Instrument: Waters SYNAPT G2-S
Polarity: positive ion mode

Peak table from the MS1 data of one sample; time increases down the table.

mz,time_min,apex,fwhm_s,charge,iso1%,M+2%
808.737,14.43,5.2e2,17,1,52,-
794.723,14.45,5.0e2,15,1,72,24
822.752,14.46,6.1e2,20,-,-,-
522.596,14.48,1.2e3,22,-,-,-
342.018,14.48,4.6e2,47,-,-,-
796.742,14.48,4.6e2,14,-,-,-
688.209,14.51,5.4e2,11,-,-,-
281.051,14.56,1.6e3,75,-,-,-
688.198,14.56,1.3e3,21,-,-,-
824.769,14.56,6.5e2,25,-,-,-
207.032,14.56,5.0e2,41,-,-,-
523.602,14.59,5.5e2,13,1,32,-
356.070,14.65,7.7e2,25,-,-,-
762.204,14.65,5.5e2,17,-,-,-
459.474,14.66,1.2e3,31,-,-,-
689.197,14.68,5.1e2,22,-,-,-
552.634,14.73,8.4e2,36,-,-,-
522.597,14.77,7.6e2,12,1,47,-
357.069,14.77,4.7e2,12,-,-,-
241.272,14.83,6.8e2,23,-,-,-
689.197,14.97,4.7e2,22,-,-,-
614.178,15.02,6.4e2,51,1,39,-
780.148,15.08,5.8e2,15,-,-,-
439.171,15.10,7.7e2,14,1,22,-
779.147,15.10,7.0e2,14,-,-,-
388.395,15.15,1.1e3,12,-,-,-
706.132,15.15,4.7e2,15,-,-,-
241.271,15.17,7.6e2,33,-,-,-
401.215,15.18,5.7e2,24,-,-,-
516.540,15.18,5.2e2,9,-,-,-
423.198,15.23,6.9e2,33,-,-,-
460.478,15.25,5.6e2,40,-,-,-
194.154,15.32,8.7e2,7,-,-,-
528.511,15.32,5.1e2,11,1,37,-
762.208,15.38,1.1e3,7,-,-,-
763.215,15.49,5.4e2,25,-,-,-
401.218,15.50,5.6e2,21,-,-,-
538.162,15.52,1.0e3,35,-,-,-
516.540,15.52,5.5e2,35,-,-,-
269.302,15.55,8.9e2,11,-,-,-
503.106,15.55,5.3e2,11,-,-,-
706.128,15.63,4.9e2,23,-,-,-
836.226,15.69,7.3e2,5,-,-,-
836.237,15.75,1.3e3,23,1,33,-
212.238,15.84,5.2e2,15,-,-,-
538.167,15.84,4.8e2,9,-,-,-
551.631,15.96,1.3e3,31,-,-,-
230.247,15.97,8.4e2,63,-,-,-
613.181,16.01,1.5e3,95,1,44,-
439.171,16.02,7.3e2,33,-,-,-
836.245,16.02,7.0e2,17,-,-,-
401.214,16.02,5.3e2,28,-,-,-
516.540,16.06,6.0e2,30,-,-,-
689.198,16.08,5.5e2,26,-,-,-
176.877,16.08,5.0e2,7,-,-,-
258.278,16.09,5.6e2,31,-,-,-
208.169,16.11,1.5e3,180,-,-,-
762.217,16.16,1.6e3,117,-,-,-
326.965,16.19,6.2e2,4,-,-,-
182.190,16.21,5.0e2,44,-,-,-
207.032,16.24,5.1e2,6,-,-,-
326.378,16.29,1.1e3,34,-,-,-
169.133,16.33,6.2e2,39,-,-,-
707.126,16.34,8.2e2,6,-,-,-
389.396,16.34,5.5e2,9,-,-,-
241.272,16.36,1.0e3,210,-,-,-
416.037,16.36,4.8e2,15,-,-,-
781.147,16.38,6.9e2,39,-,-,-
570.598,16.49,5.9e2,17,-,-,-
631.106,16.58,5.8e2,3,-,-,-
530.526,16.58,4.7e2,12,-,-,-
124.087,16.69,7.0e2,27,-,-,-
800.246,16.71,8.2e2,8,-,-,-
614.179,16.71,7.4e2,58,1,37,-
281.089,16.71,4.6e2,17,-,-,-
536.164,16.74,2.4e3,183,-,-,-
282.051,16.74,5.4e2,25,-,-,-
632.108,16.74,4.7e2,6,-,-,-
781.154,16.78,8.1e2,8,-,-,-
388.393,16.81,1.4e3,321,-,-,-
688.197,16.81,1.3e3,47,1,31,-
763.216,16.83,5.9e2,29,-,-,-
172.152,16.83,5.5e2,13,-,-,-
415.035,16.86,1.0e3,118,-,-,-
130.159,16.86,9.4e2,67,-,-,-
801.253,16.86,5.4e2,7,-,-,-
762.218,16.90,1.2e3,26,-,-,-
614.172,16.92,5.1e2,17,-,-,-
537.165,16.93,1.3e3,167,-,-,-
538.161,16.96,8.8e2,27,-,-,-
402.405,16.96,5.2e2,11,-,-,-
800.240,16.98,8.2e2,11,-,-,-
516.540,17.00,6.2e2,11,-,-,-
780.159,17.03,9.0e2,6,-,-,-
230.250,17.06,5.6e2,6,-,-,-
341.019,17.08,7.0e2,8,-,-,-
530.528,17.08,4.6e2,8,-,-,-
439.175,17.10,5.7e2,9,-,-,-
459.474,17.12,2.4e3,154,-,-,-
516.541,17.15,5.9e2,41,-,-,-
688.198,17.17,1.0e3,33,-,-,-
708.123,17.17,5.7e2,13,-,-,-
226.180,17.18,5.8e2,34,-,-,-
139.915,17.20,6.6e2,74,-,-,-
613.181,17.25,1.6e3,76,-,-,-
780.149,17.32,1.4e3,68,-,-,-
801.249,17.40,1.3e3,11,-,-,-
111.092,17.44,5.5e2,16,-,-,-
633.115,17.44,5.4e2,11,-,-,-
538.164,17.47,8.5e2,48,-,-,-
614.188,17.47,4.9e2,7,-,-,-
632.113,17.55,8.0e2,87,-,-,-
160.901,17.62,1.0e3,96,-,-,-
708.126,17.62,6.3e2,17,-,-,-
762.209,17.62,4.7e2,6,-,-,-
799.247,17.67,2.1e3,55,-,-,-
460.478,17.69,5.1e2,25,-,-,-
631.112,17.72,1.3e3,51,-,-,-
800.248,17.77,1.8e3,75,1,73,45
633.109,17.77,6.8e2,41,-,-,-
528.513,17.78,5.9e2,7,-,-,-
178.873,17.80,7.0e2,29,-,-,-
762.220,17.85,8.5e2,62,-,-,-
178.874,17.87,7.7e2,30,-,-,-
781.149,17.92,1.4e3,23,-,-,-
633.116,17.96,7.4e2,11,-,-,-
516.542,17.99,5.8e2,5,-,-,-
402.409,17.99,5.8e2,30,-,-,-
706.132,18.05,1.7e3,137,-,-,-
688.194,18.07,5.9e2,20,-,-,-
705.131,18.16,2.6e3,135,-,-,-
708.139,18.21,4.7e2,6,-,-,-
836.237,18.22,6.6e2,30,-,-,-
402.410,18.26,7.6e2,41,-,-,-
708.131,18.28,7.8e2,36,-,-,-
780.151,18.37,1.9e3,75,-,-,-
783.147,18.39,5.1e2,26,1,57,-
341.018,18.41,5.5e2,35,-,-,-
801.249,18.42,9.5e2,13,-,-,-
779.150,18.44,2.3e3,84,-,-,-
631.114,18.44,9.1e2,14,1,42,-
781.149,18.48,1.9e3,66,-,-,-
707.130,18.49,1.5e3,111,-,-,-
782.147,18.53,7.8e2,46,-,-,-
136.940,18.53,5.4e2,46,-,-,-
439.172,18.57,1.1e3,85,-,-,-
632.113,18.57,4.9e2,26,-,-,-
570.597,18.59,5.2e2,21,-,-,-
360.956,18.59,4.6e2,14,-,-,-
142.035,18.61,2.3e3,141,-,-,-
392.906,18.62,4.7e2,25,-,-,-
225.009,18.64,9.2e2,88,-,-,-
707.131,18.69,1.6e3,13,-,-,-
278.952,18.69,7.1e2,24,-,-,-
613.183,18.74,8.7e2,14,-,-,-
114.893,18.74,5.1e2,81,-,-,-
836.237,18.78,4.8e2,30,-,-,-
126.022,18.86,6.8e2,38,-,-,-
631.116,18.86,5.8e2,19,-,-,-
294.931,18.96,4.7e2,6,-,-,-
241.989,19.11,1.1e3,50,-,-,-
126.022,19.11,7.9e2,69,-,-,-
688.196,19.11,6.4e2,17,-,-,-
322.990,19.21,5.1e2,31,-,-,-
355.067,19.33,6.6e2,9,-,-,-
707.136,19.33,6.4e2,9,-,-,-
125.026,19.38,9.5e2,93,-,-,-
762.220,19.38,7.5e2,11,-,-,-
294.929,19.40,5.0e2,11,-,-,-
140.002,19.46,2.3e3,148,-,-,-
143.031,19.46,1.7e3,69,-,-,-
613.187,19.46,6.0e2,6,-,-,-
111.091,19.46,4.6e2,64,-,-,-
326.377,19.48,7.8e2,31,-,-,-
171.098,19.48,6.8e2,65,-,-,-
214.954,19.48,4.6e2,44,-,-,-
835.246,19.50,8.4e2,7,-,-,-
279.095,19.50,5.1e2,6,-,-,-
414.953,19.50,4.6e2,80,-,-,-
159.008,19.52,1.5e3,138,-,-,-
570.596,19.55,5.5e2,15,-,-,-
144.032,19.62,7.3e2,45,-,-,-
262.981,19.62,6.2e2,34,-,-,-
360.957,19.68,4.7e2,26,-,-,-
257.968,19.70,6.2e2,28,-,-,-
100.076,19.70,6.2e2,39,-,-,-
278.953,19.70,5.2e2,26,-,-,-
762.214,19.72,7.4e2,7,-,-,-
801.247,19.73,8.7e2,65,-,-,-
420.969,19.75,5.4e2,17,-,-,-
260.957,19.75,4.8e2,16,-,-,-
187.075,19.82,6.6e2,45,-,-,-
436.943,19.82,5.2e2,67,-,-,-
338.967,19.85,1.1e3,99,-,-,-
800.253,19.87,1.0e3,10,-,-,-
242.985,19.87,7.2e2,53,-,-,-
102.968,19.87,6.5e2,41,-,-,-
101.008,19.87,4.8e2,24,-,-,-
322.992,19.92,4.9e2,22,-,-,-
781.141,19.93,7.0e2,9,-,-,-
780.140,19.93,4.7e2,8,-,-,-
799.252,19.97,9.7e2,6,-,-,-
322.990,20.00,5.8e2,58,-,-,-
613.188,20.04,4.7e2,11,-,-,-
257.968,20.05,6.0e2,59,1,28,-
341.020,20.05,4.8e2,15,-,-,-
360.958,20.14,5.6e2,52,-,-,-
423.199,20.14,4.7e2,29,-,-,-
762.218,20.18,8.0e2,50,1,32,-
537.167,20.22,6.3e2,30,-,-,-
688.199,20.29,7.0e2,31,-,-,-
836.241,20.30,6.7e2,6,-,-,-
836.235,20.39,7.5e2,51,-,-,-
158.013,20.52,1.6e3,138,-,-,-
230.248,20.52,6.9e2,8,-,-,-
125.026,20.52,6.4e2,13,-,-,-
707.138,20.52,6.1e2,9,-,-,-
100.076,20.57,6.2e2,7,-,-,-
802.248,20.63,5.7e2,48,-,-,-
114.893,20.64,4.6e2,9,-,-,-
537.165,20.69,6.1e2,42,-,-,-
688.198,20.84,7.0e2,64,-,-,-
780.141,20.89,5.0e2,6,-,-,-
631.113,20.95,4.7e2,15,-,-,-
613.181,21.01,7.7e2,49,-,-,-
530.529,21.06,5.0e2,13,-,-,-
143.031,21.26,7.3e2,20,-,-,-
338.968,21.40,6.3e2,65,-,-,-
537.172,21.43,4.6e2,12,-,-,-
570.596,21.55,5.1e2,20,-,-,-
143.031,21.56,7.4e2,13,-,-,-
258.279,21.61,4.6e2,5,-,-,-
688.200,21.73,6.8e2,12,-,-,-
780.151,21.75,1.1e3,35,-,-,-
785.234,21.81,4.6e2,9,-,-,-
439.173,21.95,8.4e2,14,-,-,-
460.478,21.95,4.6e2,4,-,-,-
139.915,21.99,4.9e2,8,-,-,-
341.017,22.02,5.8e2,11,1,22,-
326.380,22.07,6.7e2,10,-,-,-
801.240,22.07,5.8e2,10,1,66,-
176.875,22.08,4.9e2,13,-,-,-
762.217,22.10,7.2e2,41,-,-,-
516.541,22.12,5.6e2,19,-,-,-
707.128,22.13,9.5e2,29,1,45,-
779.150,22.17,1.5e3,93,-,-,-
355.073,22.24,5.8e2,9,-,-,-
781.149,22.47,1.1e3,157,1,43,-
613.186,22.62,5.5e2,11,-,-,-
160.901,22.62,5.1e2,25,-,-,-
708.136,22.62,4.6e2,28,-,-,-
708.130,22.64,4.9e2,20,-,-,-
836.236,22.72,7.1e2,17,-,-,-
537.165,22.72,5.5e2,25,-,-,-
124.087,22.81,5.1e2,10,-,-,-
415.035,22.91,6.0e2,10,-,-,-
528.513,22.91,5.3e2,24,-,-,-
707.130,22.94,9.5e2,130,-,-,-
782.149,22.94,7.2e2,20,1,43,-
551.631,22.96,1.1e3,168,1,23,-
240.987,22.96,6.0e2,16,-,-,-
706.124,22.96,5.3e2,7,-,-,-
836.245,22.97,5.5e2,15,-,-,-
762.225,22.97,5.2e2,13,-,-,-
836.231,23.11,5.9e2,7,-,-,-
376.932,23.11,5.4e2,10,-,-,-
415.038,23.26,4.7e2,18,-,-,-
360.958,23.29,4.9e2,20,-,-,-
801.254,23.31,7.4e2,7,-,-,-
780.138,23.31,5.5e2,9,-,-,-
762.225,23.46,4.9e2,6,-,-,-
537.165,23.55,6.9e2,21,-,-,-
779.155,23.58,9.3e2,11,-,-,-
570.595,23.60,4.7e2,29,1,45,-
801.256,23.61,5.5e2,9,-,-,-
782.149,23.63,5.3e2,25,-,-,-
800.238,23.69,6.2e2,9,-,-,-
688.199,23.76,8.3e2,92,-,-,-
782.153,23.88,4.7e2,14,-,-,-
761.224,23.90,1.1e3,9,-,-,-
708.128,24.03,5.5e2,13,-,-,-
762.216,24.05,8.3e2,47,1,36,-
538.161,24.10,5.3e2,8,-,-,-
537.168,24.12,5.6e2,15,-,-,-
415.036,24.17,5.2e2,7,-,-,-
423.196,24.19,5.2e2,15,-,-,-
761.225,24.21,1.4e3,6,-,-,-
782.148,24.23,5.2e2,39,1,38,-
402.408,24.30,5.2e2,39,-,-,-
160.901,24.39,6.0e2,7,-,-,-
707.120,24.50,6.0e2,17,-,-,-
802.257,24.59,4.7e2,5,-,-,-
781.151,24.72,8.0e2,8,-,-,-
801.253,24.79,8.2e2,14,-,-,-
516.541,24.80,7.1e2,26,-,-,-
780.142,24.82,4.8e2,4,-,-,-
